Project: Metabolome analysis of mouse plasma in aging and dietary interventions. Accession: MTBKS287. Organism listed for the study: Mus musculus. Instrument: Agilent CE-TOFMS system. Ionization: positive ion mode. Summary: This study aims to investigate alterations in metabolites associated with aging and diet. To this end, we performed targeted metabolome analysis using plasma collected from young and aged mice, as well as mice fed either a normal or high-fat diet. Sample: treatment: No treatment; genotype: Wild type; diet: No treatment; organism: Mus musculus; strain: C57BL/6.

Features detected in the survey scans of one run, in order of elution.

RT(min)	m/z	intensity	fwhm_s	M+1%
31.59	487.358	3.2e3	45	-
31.61	66.648	4.4e3	6	-
31.62	66.676	4.1e3	6	-
31.65	66.029	8.4e3	5	-
31.67	64.016	2.5e3	9	-
31.68	182.033	3.0e3	18	-
31.68	197.229	2.4e3	35	-
31.69	73.064	6.3e3	807	-
31.69	135.028	3.6e3	26	-
31.70	65.869	1.0e4	4	-
31.71	68.023	3.9e3	4	-
31.72	66.851	3.4e3	6	-
31.73	66.375	6.1e3	4	-
31.74	66.822	3.8e3	9	-
31.79	162.990	4.3e3	18	-
31.79	297.238	3.0e3	21	-
31.80	66.926	3.3e3	9	-
31.81	68.076	2.5e3	10	-
31.83	251.073	3.0e3	201	-
31.83	182.038	2.7e3	17	-
31.84	116.986	4.7e3	17	-
31.85	165.008	2.7e3	5	-
31.87	66.474	5.5e3	6	-
31.87	64.976	2.7e3	6	-
31.88	107.072	3.2e3	3	-
31.89	267.228	2.7e3	16	-
31.90	66.955	3.2e3	3	-
31.91	64.018	2.6e3	31	-
31.94	151.094	4.9e3	62	-
31.97	182.033	3.0e3	9	-
31.98	66.559	4.9e3	3	-
31.98	67.002	3.0e3	7	-
32.00	93.052	3.9e3	37	-
32.02	67.418	2.3e3	5	-
32.03	87.084	2.4e3	10	-
32.04	66.889	3.3e3	9	-
32.04	297.245	2.4e3	7	-
32.04	251.079	2.3e3	11	-
32.04	64.942	2.2e3	7	-
32.05	65.837	1.1e4	7	-
32.07	64.863	2.3e3	5	-
32.08	68.017	3.7e3	17	-
32.08	67.413	2.4e3	4	-
32.09	66.813	3.7e3	5	-
32.10	66.230	8.3e3	11	-
32.12	66.019	8.6e3	11	-
32.12	66.484	5.3e3	7	-
32.13	107.072	3.5e3	7	-
32.15	165.009	3.0e3	17	-
32.18	66.408	5.6e3	6	-
32.18	487.365	2.8e3	5	-
32.21	297.238	2.6e3	8	28
32.22	64.975	2.4e3	5	-
32.24	66.474	5.4e3	5	-
32.27	162.990	3.9e3	18	-
32.27	201.112	2.5e3	19	-
32.28	66.512	5.2e3	5	-
32.28	68.020	4.4e3	25	-
32.29	182.033	3.0e3	17	-
32.30	87.081	2.7e3	39	-
32.32	129.033	1.2e4	6	-
32.32	311.254	5.0e3	210	-
32.33	68.014	4.1e3	7	-
32.33	93.050	3.4e3	7	-
32.35	297.245	2.6e3	23	-
32.37	116.986	4.7e3	6	-
32.37	197.229	2.4e3	113	-
32.43	66.568	4.8e3	4	-
32.44	182.038	2.7e3	8	-
32.44	385.290	2.3e3	5	-
32.45	65.944	9.1e3	5	-
32.45	166.066	2.2e3	51	-
32.47	311.260	4.2e3	11	-
32.47	162.995	3.9e3	18	-
32.48	68.076	2.7e3	6	-
32.48	101.012	2.6e3	9	-
32.48	67.380	2.5e3	8	-
32.49	65.968	8.9e3	7	-
32.49	66.323	6.7e3	6	-
32.49	66.700	4.0e3	5	-
32.49	183.215	2.3e3	9	-
32.51	66.160	1.3e4	3	-
32.51	425.219	7.0e3	69	-
32.51	83.149	2.5e3	15	-
32.52	66.954	3.2e3	7	-
32.53	66.606	4.6e3	5	-
32.54	223.102	2.2e3	15	-
32.55	66.024	8.9e3	8	-
32.55	116.996	5.1e3	9	-
32.55	135.028	4.2e3	32	-
32.55	66.841	3.6e3	10	-
32.57	151.094	4.9e3	41	-
32.58	51.106	2.2e3	11	-
32.59	125.043	2.3e3	4	-
32.60	183.211	2.5e3	49	-
32.62	66.181	1.3e4	10	-
32.63	68.080	2.5e3	7	-
32.64	66.917	3.2e3	8	-
32.65	65.865	1.1e4	9	-
32.67	93.050	3.8e3	43	-
